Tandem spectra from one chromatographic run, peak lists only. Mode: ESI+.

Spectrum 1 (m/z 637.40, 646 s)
MZ:
102.06, 117.09, 133.08, 141.16, 144.07, 166.08, 177.11, 199.09, 283.25, 311.28, 621.39, 634.40, 634.73, 634.90, 635.06, 635.39, 635.72, 637.40
norm. int.:
4, 4, 13, 6, 5, 5, 4, 4, 4, 6, 6, 17, 7, 8, 7, 18, 13, 100

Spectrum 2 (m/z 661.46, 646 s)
MZ:
133.08, 141.16, 173.09, 177.10, 199.08, 215.19, 233.17, 250.17, 257.24, 301.21, 476.27, 621.39, 658.08, 658.75, 659.43, 659.48, 659.73, 661.46
norm. int.:
3, 3, 3, 8, 6, 3, 4, 5, 4, 3, 3, 3, 5, 3, 3, 6, 3, 100

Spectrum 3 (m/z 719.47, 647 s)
MZ:
133.07, 141.15, 144.07, 146.08, 158.08, 168.09, 175.12, 199.19, 213.09, 221.12, 257.23, 716.43, 716.75, 717.09, 717.42, 717.48, 719.37, 719.47
norm. int.:
2, 1, 1, 1, 1, 1, 1, 1, 1, 1, 1, 1, 2, 1, 2, 1, 1, 100

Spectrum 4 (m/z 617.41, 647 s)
MZ:
133.08, 141.15, 175.12, 177.10, 191.11, 221.12, 232.12, 389.22, 393.94, 475.96, 477.95, 539.96, 557.97, 614.37, 615.36, 615.40, 615.43, 617.41
norm. int.:
4, 4, 3, 7, 3, 4, 3, 3, 4, 4, 4, 11, 7, 5, 4, 7, 6, 100

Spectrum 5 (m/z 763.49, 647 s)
MZ:
118.08, 133.07, 141.15, 157.15, 166.08, 171.16, 175.12, 177.10, 199.19, 332.19, 608.32, 759.45, 760.45, 761.12, 761.46, 761.51, 763.49, 763.59
norm. int.:
3, 5, 9, 5, 4, 3, 3, 6, 5, 4, 4, 4, 8, 4, 7, 7, 100, 4

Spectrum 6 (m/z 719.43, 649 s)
MZ:
102.05, 103.06, 117.07, 133.07, 141.14, 144.06, 147.08, 151.06, 155.08, 177.09, 178.41, 233.14, 365.10, 717.38, 717.44, 717.86, 719.03, 719.43
norm. int.:
3, 3, 3, 9, 4, 3, 2, 2, 2, 7, 3, 2, 3, 4, 3, 4, 4, 100

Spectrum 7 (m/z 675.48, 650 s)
MZ:
103.07, 117.09, 118.09, 129.07, 133.08, 144.07, 147.10, 177.11, 199.20, 331.19, 389.20, 671.93, 672.45, 672.76, 673.42, 673.50, 675.09, 675.48
norm. int.:
2, 3, 2, 2, 4, 4, 2, 4, 2, 2, 2, 3, 2, 2, 3, 4, 2, 100

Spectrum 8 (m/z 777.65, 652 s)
MZ:
117.10, 133.10, 141.18, 144.09, 146.10, 157.17, 175.15, 177.13, 188.12, 199.11, 199.22, 265.21, 289.19, 375.23, 693.52, 774.59, 775.27, 777.65
norm. int.:
3, 12, 6, 3, 4, 3, 4, 7, 4, 4, 6, 4, 4, 4, 3, 3, 6, 100

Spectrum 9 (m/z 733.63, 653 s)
MZ:
117.10, 133.10, 141.18, 146.11, 151.10, 177.13, 199.12, 205.17, 221.16, 243.21, 272.23, 317.23, 331.25, 447.31, 730.91, 731.57, 731.79, 733.63
norm. int.:
2, 3, 1, 1, 1, 3, 2, 1, 2, 1, 1, 1, 2, 1, 1, 1, 1, 100

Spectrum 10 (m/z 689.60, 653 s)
MZ:
103.09, 117.10, 124.09, 133.10, 141.18, 146.11, 151.10, 177.13, 221.17, 221.18, 272.23, 283.20, 331.24, 686.89, 687.54, 687.88, 689.60, 689.86
norm. int.:
1, 1, 1, 1, 1, 1, 1, 1, 1, 1, 1, 1, 1, 1, 2, 2, 100, 1

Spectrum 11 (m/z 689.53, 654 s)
MZ:
117.09, 133.09, 141.17, 155.10, 177.12, 188.11, 191.13, 199.10, 199.21, 221.17, 235.16, 317.20, 447.30, 645.10, 687.48, 687.81, 689.14, 689.53
norm. int.:
1, 2, 1, 1, 2, 1, 1, 1, 1, 1, 1, 1, 1, 1, 1, 1, 1, 100

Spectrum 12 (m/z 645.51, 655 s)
MZ:
133.09, 155.10, 177.12, 199.10, 199.21, 360.22, 430.28, 621.43, 641.95, 643.18, 643.45, 643.51, 643.68, 643.78, 645.35, 645.44, 645.51, 645.78
norm. int.:
1, 1, 1, 1, 1, 1, 1, 1, 1, 1, 1, 1, 1, 1, 1, 3, 100, 2

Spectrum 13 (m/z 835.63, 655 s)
MZ:
102.07, 117.09, 133.09, 141.17, 144.08, 147.10, 177.12, 191.14, 199.21, 228.18, 235.16, 250.19, 359.21, 750.52, 765.54, 833.07, 835.23, 835.63
norm. int.:
3, 5, 3, 6, 3, 4, 4, 3, 5, 4, 3, 3, 3, 4, 4, 6, 6, 100

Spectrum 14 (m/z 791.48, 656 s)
MZ:
133.07, 141.15, 166.07, 177.09, 188.08, 199.07, 199.18, 221.10, 250.15, 373.17, 403.18, 653.29, 721.40, 787.92, 788.42, 791.42, 791.48, 791.75
norm. int.:
2, 2, 2, 4, 1, 2, 3, 2, 1, 2, 2, 1, 3, 3, 2, 7, 100, 3

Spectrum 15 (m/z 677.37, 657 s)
MZ:
117.07, 133.07, 141.14, 146.08, 175.11, 177.09, 180.08, 199.18, 215.17, 250.65, 323.18, 331.16, 375.18, 621.33, 673.69, 675.41, 677.37, 677.70
norm. int.:
4, 4, 5, 4, 3, 3, 3, 3, 3, 3, 3, 4, 3, 4, 3, 14, 100, 5

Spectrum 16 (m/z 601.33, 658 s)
MZ:
103.05, 117.07, 124.05, 133.06, 151.05, 166.05, 177.07, 221.09, 331.14, 411.21, 598.31, 598.79, 599.32, 599.35, 601.08, 601.27, 601.33, 601.60
norm. int.:
1, 1, 1, 1, 1, 1, 1, 1, 1, 1, 1, 1, 1, 1, 1, 3, 100, 2

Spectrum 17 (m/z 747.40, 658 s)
MZ:
117.07, 133.06, 141.13, 144.04, 146.06, 177.07, 199.05, 215.15, 303.11, 743.34, 743.84, 744.34, 744.85, 745.35, 745.68, 747.00, 747.40, 747.66
norm. int.:
3, 2, 1, 1, 1, 2, 1, 1, 1, 2, 4, 6, 2, 1, 2, 3, 100, 2

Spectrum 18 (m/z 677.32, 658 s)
MZ:
102.04, 117.07, 124.05, 133.06, 149.05, 166.05, 177.07, 221.09, 244.18, 286.15, 301.15, 331.14, 431.17, 621.28, 634.62, 674.34, 675.35, 677.32
norm. int.:
4, 7, 3, 11, 3, 3, 9, 4, 3, 4, 3, 5, 4, 5, 4, 3, 19, 100

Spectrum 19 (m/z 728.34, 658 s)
MZ:
117.07, 124.05, 133.06, 141.13, 175.09, 177.07, 199.16, 215.15, 323.16, 431.17, 563.24, 725.35, 726.35, 726.65, 727.99, 728.24, 728.34, 728.65
norm. int.:
4, 3, 5, 3, 3, 4, 4, 4, 3, 3, 3, 4, 6, 3, 21, 3, 100, 6

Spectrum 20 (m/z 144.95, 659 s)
MZ:
51.88, 71.96, 84.47, 92.92, 103.07, 103.86, 103.93, 104.96, 105.74, 105.93, 105.95, 116.37, 121.94, 122.94, 123.94, 131.93, 132.93, 133.93
norm. int.:
3, 2, 2, 3, 2, 3, 72, 3, 2, 33, 2, 3, 100, 4, 45, 75, 4, 35

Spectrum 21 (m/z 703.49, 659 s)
MZ:
102.06, 117.09, 133.08, 141.16, 147.09, 175.12, 177.10, 199.19, 221.15, 257.23, 373.20, 375.21, 699.93, 700.44, 700.94, 701.44, 703.49, 703.75
norm. int.:
1, 2, 4, 2, 1, 1, 2, 1, 1, 1, 1, 1, 8, 7, 1, 1, 100, 1

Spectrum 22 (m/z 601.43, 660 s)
MZ:
133.08, 139.06, 144.07, 165.09, 166.08, 175.12, 177.10, 205.13, 243.10, 309.69, 445.24, 598.43, 599.44, 599.70, 601.37, 601.43, 601.52, 601.69
norm. int.:
2, 1, 2, 1, 1, 2, 2, 1, 1, 1, 1, 1, 2, 1, 4, 100, 3, 2

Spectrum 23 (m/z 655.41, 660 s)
MZ:
117.08, 133.08, 144.07, 177.10, 197.22, 199.08, 233.16, 329.17, 343.18, 347.18, 373.19, 431.24, 546.33, 653.43, 653.50, 655.06, 655.41, 655.50
norm. int.:
4, 3, 3, 6, 2, 3, 2, 3, 2, 2, 2, 3, 2, 7, 2, 5, 100, 4

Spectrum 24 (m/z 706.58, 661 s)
MZ:
103.09, 133.11, 141.18, 177.14, 199.12, 199.23, 331.25, 445.34, 684.21, 702.89, 703.22, 703.57, 703.63, 703.89, 704.64, 706.25, 706.58, 706.97
norm. int.:
2, 4, 4, 3, 4, 2, 3, 2, 3, 3, 4, 4, 81, 3, 45, 4, 100, 2

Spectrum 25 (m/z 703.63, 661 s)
MZ:
89.07, 117.11, 133.11, 157.18, 177.14, 199.23, 215.23, 221.19, 387.29, 417.30, 633.53, 683.55, 700.08, 700.58, 701.08, 701.60, 703.63, 703.89
norm. int.:
2, 4, 5, 2, 5, 2, 4, 3, 2, 2, 2, 3, 11, 9, 4, 2, 100, 4

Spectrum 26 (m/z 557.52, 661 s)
MZ:
103.09, 115.09, 117.11, 133.10, 141.18, 144.10, 177.14, 273.20, 355.28, 505.40, 554.47, 554.52, 554.95, 555.46, 555.49, 555.54, 557.52, 557.78
norm. int.:
2, 3, 2, 4, 2, 2, 2, 2, 2, 2, 2, 2, 2, 3, 2, 3, 100, 3

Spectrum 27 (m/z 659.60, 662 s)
MZ:
124.10, 133.10, 141.18, 177.14, 235.19, 250.22, 400.32, 417.31, 477.34, 635.16, 655.54, 656.04, 656.55, 657.05, 657.55, 657.61, 659.20, 659.60
norm. int.:
1, 2, 2, 3, 1, 1, 1, 1, 1, 1, 1, 7, 6, 4, 1, 1, 2, 100

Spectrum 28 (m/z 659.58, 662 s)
MZ:
133.10, 141.18, 147.12, 177.13, 199.23, 243.26, 250.21, 272.23, 317.23, 331.25, 389.30, 656.03, 656.52, 657.03, 657.53, 657.59, 657.66, 659.58
norm. int.:
3, 3, 2, 3, 2, 1, 1, 1, 1, 1, 1, 7, 8, 3, 2, 2, 1, 100

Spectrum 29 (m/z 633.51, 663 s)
MZ:
133.10, 134.11, 141.18, 144.09, 166.11, 173.12, 177.13, 191.15, 345.26, 417.29, 591.12, 621.50, 630.16, 630.49, 630.54, 631.55, 633.51, 633.84
norm. int.:
3, 1, 2, 1, 2, 2, 5, 2, 2, 2, 1, 2, 2, 4, 2, 8, 100, 5

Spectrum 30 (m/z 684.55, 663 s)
MZ:
117.11, 133.10, 141.18, 151.10, 166.11, 177.13, 199.12, 373.26, 389.29, 400.31, 445.32, 679.54, 681.55, 682.57, 682.88, 684.20, 684.55, 684.87
norm. int.:
2, 4, 2, 2, 2, 4, 3, 2, 2, 3, 2, 2, 4, 7, 2, 17, 100, 5

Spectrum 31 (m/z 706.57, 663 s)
MZ:
102.08, 117.10, 133.10, 141.18, 146.11, 166.11, 177.13, 431.31, 683.87, 702.88, 703.21, 703.55, 703.62, 703.88, 704.21, 704.62, 706.57, 706.89
norm. int.:
5, 4, 5, 4, 5, 4, 6, 4, 4, 8, 10, 24, 29, 9, 5, 21, 100, 4

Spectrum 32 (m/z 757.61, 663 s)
MZ:
117.11, 124.09, 133.10, 141.18, 155.12, 177.13, 191.15, 199.12, 199.23, 205.16, 243.20, 265.22, 315.33, 505.40, 732.90, 755.61, 757.61, 757.70
norm. int.:
7, 3, 7, 7, 4, 8, 3, 3, 4, 3, 3, 4, 3, 3, 6, 6, 100, 7

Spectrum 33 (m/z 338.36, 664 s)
MZ:
93.08, 95.09, 97.07, 97.11, 100.08, 107.09, 109.11, 111.12, 114.10, 121.11, 125.10, 135.13, 139.12, 149.14, 153.14, 184.18, 303.32, 338.36
norm. int.:
53, 70, 41, 52, 54, 36, 39, 40, 47, 81, 34, 100, 49, 73, 36, 38, 37, 83

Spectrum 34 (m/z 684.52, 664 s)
MZ:
117.10, 124.09, 133.09, 141.17, 177.12, 185.17, 199.11, 258.20, 431.29, 621.45, 639.47, 639.80, 682.18, 682.53, 682.84, 684.16, 684.52, 684.83
norm. int.:
2, 3, 6, 2, 5, 4, 2, 2, 2, 3, 3, 3, 3, 7, 4, 14, 100, 4

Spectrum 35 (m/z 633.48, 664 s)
MZ:
117.10, 124.09, 133.09, 141.17, 144.09, 146.10, 158.10, 177.12, 226.11, 235.17, 257.26, 331.23, 389.24, 575.43, 630.13, 631.51, 633.48, 633.81
norm. int.:
2, 3, 6, 3, 3, 3, 2, 4, 2, 2, 2, 3, 3, 2, 3, 8, 100, 4

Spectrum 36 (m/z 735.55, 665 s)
MZ:
133.10, 141.17, 177.12, 191.14, 199.11, 199.22, 215.22, 373.25, 387.26, 731.87, 732.20, 732.53, 732.86, 733.20, 733.53, 733.59, 733.87, 735.55
norm. int.:
4, 5, 3, 3, 2, 3, 5, 2, 2, 2, 8, 23, 15, 12, 4, 6, 2, 100

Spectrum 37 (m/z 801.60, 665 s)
MZ:
117.10, 133.09, 141.17, 175.14, 177.12, 199.11, 233.19, 317.21, 331.23, 359.22, 375.25, 431.29, 735.55, 736.06, 780.89, 799.61, 801.25, 801.60
norm. int.:
3, 3, 5, 3, 3, 3, 2, 3, 2, 2, 2, 2, 3, 4, 2, 3, 3, 100

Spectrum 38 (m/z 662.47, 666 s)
MZ:
117.10, 133.09, 175.14, 177.11, 199.10, 199.21, 229.22, 331.22, 373.24, 375.24, 591.39, 633.46, 639.44, 659.48, 659.52, 660.52, 662.48, 662.79
norm. int.:
4, 5, 2, 3, 3, 2, 2, 2, 2, 2, 2, 2, 4, 2, 14, 11, 100, 3

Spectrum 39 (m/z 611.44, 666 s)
MZ:
102.07, 133.09, 175.14, 177.12, 243.18, 257.20, 303.19, 305.10, 609.42, 609.53, 609.76, 611.08, 611.44, 611.53, 611.60, 611.76, 611.82
norm. int.:
2, 7, 2, 4, 2, 2, 2, 2, 4, 3, 2, 4, 100, 7, 2, 2, 2

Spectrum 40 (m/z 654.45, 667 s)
MZ:
117.10, 133.09, 141.17, 175.14, 177.12, 199.10, 215.20, 221.15, 243.18, 257.25, 331.22, 387.24, 621.43, 651.46, 652.46, 654.12, 654.45, 654.78
norm. int.:
12, 16, 6, 7, 10, 7, 7, 7, 6, 6, 11, 8, 7, 7, 6, 97, 100, 72

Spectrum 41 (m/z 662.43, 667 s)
MZ:
117.09, 133.08, 141.16, 144.07, 177.10, 199.09, 311.28, 329.18, 511.39, 639.40, 639.73, 640.06, 659.07, 659.42, 659.48, 659.74, 660.48, 662.43
norm. int.:
2, 3, 3, 2, 3, 2, 2, 2, 2, 5, 2, 2, 2, 4, 9, 4, 5, 100

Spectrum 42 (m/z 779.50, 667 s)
MZ:
117.09, 133.08, 141.16, 177.10, 199.09, 210.10, 250.17, 301.20, 317.18, 417.23, 623.33, 713.46, 713.97, 732.12, 737.46, 777.52, 779.50, 779.82
norm. int.:
4, 4, 3, 4, 2, 2, 2, 2, 3, 2, 2, 2, 3, 2, 3, 4, 100, 2

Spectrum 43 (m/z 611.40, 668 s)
MZ:
102.06, 133.08, 141.16, 144.07, 158.08, 199.20, 227.11, 243.16, 387.22, 433.24, 590.70, 609.39, 609.47, 609.51, 609.72, 611.05, 611.40, 611.49
norm. int.:
2, 3, 2, 2, 1, 2, 2, 2, 1, 2, 1, 8, 2, 3, 4, 5, 100, 7

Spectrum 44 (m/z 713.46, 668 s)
MZ:
117.09, 124.08, 133.08, 141.16, 158.96, 177.10, 199.09, 215.19, 227.12, 257.24, 317.18, 445.26, 710.53, 711.48, 713.11, 713.29, 713.46, 713.54
norm. int.:
3, 2, 3, 2, 2, 4, 3, 2, 2, 2, 2, 2, 2, 4, 2, 2, 100, 3

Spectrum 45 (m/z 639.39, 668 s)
MZ:
102.06, 117.09, 133.08, 141.16, 177.10, 199.08, 221.13, 283.25, 311.28, 621.38, 636.40, 637.39, 639.07, 639.14, 639.39, 639.49, 639.65, 639.73
norm. int.:
6, 5, 10, 5, 4, 4, 5, 8, 5, 10, 5, 7, 5, 7, 88, 8, 5, 100

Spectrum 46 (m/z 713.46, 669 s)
MZ:
117.09, 133.08, 141.16, 175.12, 177.10, 199.09, 215.19, 331.19, 373.20, 401.23, 445.26, 688.09, 688.43, 688.75, 689.44, 711.48, 713.10, 713.46
norm. int.:
2, 3, 2, 2, 2, 2, 3, 2, 2, 2, 2, 3, 2, 3, 1, 7, 2, 100

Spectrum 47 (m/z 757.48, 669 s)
MZ:
133.08, 141.16, 175.08, 177.10, 199.19, 215.19, 242.18, 287.19, 317.18, 453.33, 691.45, 712.76, 737.45, 755.48, 755.81, 757.12, 757.40, 757.48
norm. int.:
3, 3, 2, 3, 3, 2, 2, 2, 3, 2, 2, 2, 2, 4, 2, 2, 3, 100

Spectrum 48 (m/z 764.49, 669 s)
MZ:
117.09, 131.10, 133.08, 141.16, 175.12, 177.10, 215.19, 228.16, 250.17, 717.44, 721.45, 722.77, 728.45, 761.54, 762.54, 764.15, 764.49, 764.81
norm. int.:
4, 2, 5, 3, 2, 5, 4, 2, 2, 2, 2, 2, 2, 7, 6, 2, 100, 3

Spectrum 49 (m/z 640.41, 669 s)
MZ:
133.08, 146.08, 151.08, 177.10, 188.09, 199.08, 205.13, 293.20, 294.21, 317.17, 621.38, 638.41, 638.47, 638.73, 638.87, 640.06, 640.41, 640.73
norm. int.:
4, 2, 3, 4, 2, 2, 2, 2, 2, 3, 5, 3, 3, 3, 2, 14, 100, 3

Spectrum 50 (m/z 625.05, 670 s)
MZ:
133.08, 177.11, 290.91, 291.93, 413.95, 415.95, 455.96, 475.97, 477.97, 478.96, 539.98, 540.98, 557.99, 622.00, 623.00, 624.72, 625.05, 625.38
norm. int.:
3, 2, 3, 3, 6, 4, 3, 3, 8, 3, 12, 4, 5, 100, 38, 36, 35, 18

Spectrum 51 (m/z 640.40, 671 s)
MZ:
102.06, 117.08, 133.08, 141.15, 177.10, 199.08, 199.19, 243.16, 283.24, 304.08, 331.19, 403.21, 621.39, 638.40, 638.72, 640.05, 640.40, 640.50
norm. int.:
3, 2, 5, 2, 4, 3, 2, 2, 4, 2, 2, 2, 3, 3, 2, 9, 100, 3

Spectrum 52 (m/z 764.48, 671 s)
MZ:
103.07, 141.15, 175.12, 177.10, 199.19, 215.19, 221.15, 257.17, 338.22, 373.19, 453.33, 513.35, 717.43, 722.09, 761.52, 762.52, 764.48, 764.81
norm. int.:
3, 3, 2, 4, 2, 3, 3, 2, 2, 2, 2, 2, 2, 4, 9, 6, 100, 3

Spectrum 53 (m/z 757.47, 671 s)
MZ:
117.08, 133.08, 141.15, 147.09, 177.10, 205.13, 215.18, 243.21, 359.18, 431.24, 700.90, 737.45, 755.48, 755.80, 757.11, 757.47, 757.56, 757.79
norm. int.:
5, 4, 7, 3, 5, 3, 6, 3, 3, 3, 3, 3, 5, 6, 3, 100, 4, 3

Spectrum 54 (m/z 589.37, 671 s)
MZ:
102.06, 117.08, 133.08, 141.15, 161.11, 177.10, 191.11, 203.08, 245.04, 331.19, 375.22, 401.22, 417.22, 447.26, 534.31, 586.03, 587.41, 589.37
norm. int.:
2, 2, 5, 3, 2, 3, 2, 2, 2, 2, 2, 3, 2, 2, 2, 4, 5, 100

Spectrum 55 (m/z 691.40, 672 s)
MZ:
117.08, 133.07, 141.15, 165.08, 166.07, 177.09, 188.08, 387.18, 389.20, 668.36, 688.04, 688.37, 688.71, 689.04, 689.38, 689.44, 691.40, 691.51
norm. int.:
3, 3, 4, 3, 2, 5, 3, 2, 3, 3, 7, 11, 7, 4, 4, 6, 100, 3

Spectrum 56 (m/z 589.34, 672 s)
MZ:
118.08, 125.04, 133.07, 141.15, 145.11, 177.09, 182.05, 189.04, 211.07, 218.06, 219.07, 229.19, 305.06, 585.99, 586.32, 587.38, 589.34, 589.42
norm. int.:
2, 2, 2, 3, 2, 3, 2, 2, 2, 2, 2, 2, 2, 5, 2, 5, 100, 2

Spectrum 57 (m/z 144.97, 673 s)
MZ:
58.95, 70.58, 78.71, 79.29, 86.08, 88.54, 102.61, 103.94, 105.94, 106.95, 110.60, 121.95, 122.95, 123.95, 124.55, 131.95, 133.94, 141.10
norm. int.:
3, 3, 2, 3, 3, 3, 3, 60, 31, 3, 3, 100, 6, 42, 3, 70, 40, 3

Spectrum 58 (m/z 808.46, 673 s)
MZ:
133.07, 141.14, 144.06, 175.11, 177.09, 228.15, 250.15, 272.16, 279.17, 295.18, 303.14, 309.18, 621.34, 623.28, 804.76, 805.51, 806.51, 808.46
norm. int.:
5, 4, 3, 4, 7, 4, 7, 4, 3, 3, 3, 4, 3, 4, 5, 15, 8, 100

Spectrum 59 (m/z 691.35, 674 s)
MZ:
117.07, 133.06, 141.14, 147.07, 171.14, 177.08, 272.15, 357.16, 644.30, 687.98, 688.32, 688.65, 688.99, 689.32, 689.38, 689.82, 691.35, 691.49
norm. int.:
3, 4, 2, 2, 2, 2, 2, 2, 2, 3, 6, 3, 3, 2, 4, 2, 100, 3

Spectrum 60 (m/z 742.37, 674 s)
MZ:
117.07, 133.06, 141.14, 175.10, 177.08, 199.06, 215.16, 219.12, 229.17, 232.08, 243.18, 259.17, 331.15, 338.17, 740.69, 742.02, 742.26, 742.37
norm. int.:
5, 3, 3, 3, 6, 3, 3, 3, 5, 3, 4, 3, 3, 3, 3, 7, 3, 100

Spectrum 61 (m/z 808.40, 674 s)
MZ:
103.06, 117.07, 133.06, 141.14, 177.08, 199.17, 221.13, 228.13, 233.13, 243.13, 279.15, 294.16, 447.18, 742.37, 742.87, 805.44, 806.44, 808.40
norm. int.:
4, 4, 5, 7, 7, 4, 5, 6, 6, 4, 5, 5, 6, 5, 5, 15, 10, 100

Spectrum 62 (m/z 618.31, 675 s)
MZ:
133.06, 177.08, 243.18, 289.89, 331.89, 351.89, 393.89, 415.89, 455.90, 457.89, 475.90, 477.90, 539.90, 557.91, 595.28, 615.36, 616.36, 618.31
norm. int.:
3, 3, 4, 4, 6, 5, 6, 4, 9, 5, 7, 19, 31, 13, 4, 4, 5, 100

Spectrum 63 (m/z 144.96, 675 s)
MZ:
44.94, 60.19, 69.32, 75.45, 89.45, 103.94, 104.94, 105.72, 105.94, 121.95, 122.95, 123.78, 123.95, 131.21, 131.94, 132.95, 133.94, 142.91
norm. int.:
3, 3, 3, 3, 3, 76, 6, 3, 36, 100, 9, 2, 46, 3, 80, 7, 38, 3

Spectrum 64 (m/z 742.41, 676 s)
MZ:
117.07, 133.07, 141.14, 161.10, 171.15, 175.11, 177.09, 201.12, 205.11, 215.17, 257.21, 259.19, 265.15, 287.16, 722.04, 722.40, 742.05, 742.41
norm. int.:
4, 3, 6, 3, 2, 3, 4, 3, 3, 4, 3, 4, 2, 3, 3, 3, 6, 100

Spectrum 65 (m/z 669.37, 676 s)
MZ:
117.07, 133.07, 177.09, 199.07, 199.18, 311.25, 339.18, 373.16, 507.35, 534.26, 621.94, 622.95, 644.67, 667.35, 667.69, 667.83, 669.02, 669.37
norm. int.:
7, 6, 6, 4, 6, 7, 5, 4, 4, 5, 20, 5, 5, 5, 6, 4, 7, 100

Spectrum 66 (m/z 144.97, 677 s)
MZ:
45.42, 52.79, 57.74, 64.94, 78.86, 79.39, 102.89, 103.95, 104.95, 105.95, 121.96, 122.96, 123.36, 123.96, 131.95, 132.90, 132.96, 133.95
norm. int.:
3, 4, 3, 3, 4, 3, 5, 59, 5, 36, 100, 5, 3, 51, 95, 3, 5, 56

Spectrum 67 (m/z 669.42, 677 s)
MZ:
117.08, 141.15, 161.11, 166.08, 177.10, 199.08, 213.09, 243.22, 257.23, 311.28, 339.20, 621.99, 622.99, 667.40, 667.75, 669.08, 669.42, 669.57
norm. int.:
6, 5, 5, 4, 6, 4, 5, 4, 4, 8, 10, 13, 6, 4, 6, 4, 100, 5

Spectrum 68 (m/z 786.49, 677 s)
MZ:
117.08, 133.08, 141.15, 147.09, 177.10, 215.19, 221.12, 257.23, 287.69, 331.20, 359.18, 389.19, 401.22, 417.22, 784.50, 784.81, 786.13, 786.49
norm. int.:
6, 7, 5, 5, 10, 5, 4, 5, 4, 4, 4, 5, 4, 4, 5, 5, 4, 100

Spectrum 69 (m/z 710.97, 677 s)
MZ:
103.07, 117.08, 131.06, 133.08, 141.15, 177.10, 185.18, 188.06, 199.19, 205.13, 273.15, 303.16, 331.19, 707.43, 707.76, 707.90, 708.08, 708.43
norm. int.:
26, 29, 28, 55, 21, 42, 22, 24, 26, 22, 22, 24, 28, 72, 65, 26, 100, 26

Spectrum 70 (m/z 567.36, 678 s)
MZ:
145.03, 173.55, 182.06, 210.08, 215.18, 235.02, 248.05, 310.71, 313.18, 357.72, 362.12, 425.13, 469.31, 506.31, 508.61, 567.01, 567.36, 567.46
norm. int.:
8, 6, 6, 7, 6, 5, 6, 5, 7, 5, 6, 6, 6, 6, 5, 6, 100, 26

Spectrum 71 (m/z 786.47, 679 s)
MZ:
117.08, 133.07, 141.15, 142.15, 147.09, 177.09, 199.08, 199.19, 221.64, 243.15, 257.22, 287.18, 323.21, 737.44, 784.49, 784.79, 786.11, 786.46
norm. int.:
6, 9, 5, 5, 5, 6, 6, 7, 6, 7, 5, 5, 6, 5, 7, 5, 11, 100

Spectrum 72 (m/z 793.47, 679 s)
MZ:
103.06, 131.10, 141.15, 147.09, 160.97, 171.16, 175.12, 185.17, 188.08, 256.17, 445.23, 489.26, 790.10, 790.45, 790.78, 791.12, 791.49, 793.47
norm. int.:
4, 6, 5, 5, 5, 7, 6, 5, 8, 5, 6, 6, 5, 6, 8, 7, 6, 100

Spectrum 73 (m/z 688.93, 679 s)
MZ:
117.08, 133.07, 141.15, 177.09, 199.19, 217.10, 228.15, 250.16, 257.22, 287.23, 317.16, 415.23, 417.21, 447.25, 649.35, 668.71, 688.72, 688.92
norm. int.:
52, 100, 70, 76, 51, 44, 43, 40, 39, 37, 67, 40, 63, 39, 37, 39, 49, 38

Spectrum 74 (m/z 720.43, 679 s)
MZ:
117.08, 133.07, 142.15, 144.07, 175.12, 177.10, 199.19, 205.12, 229.20, 233.15, 236.14, 475.24, 691.41, 694.37, 717.48, 718.48, 720.43, 720.79
norm. int.:
5, 9, 5, 6, 5, 8, 13, 5, 6, 5, 6, 5, 5, 5, 9, 6, 100, 5

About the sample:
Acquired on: maXis
Method: aqueous extract, maXis
Run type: blank
Data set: Human dataset
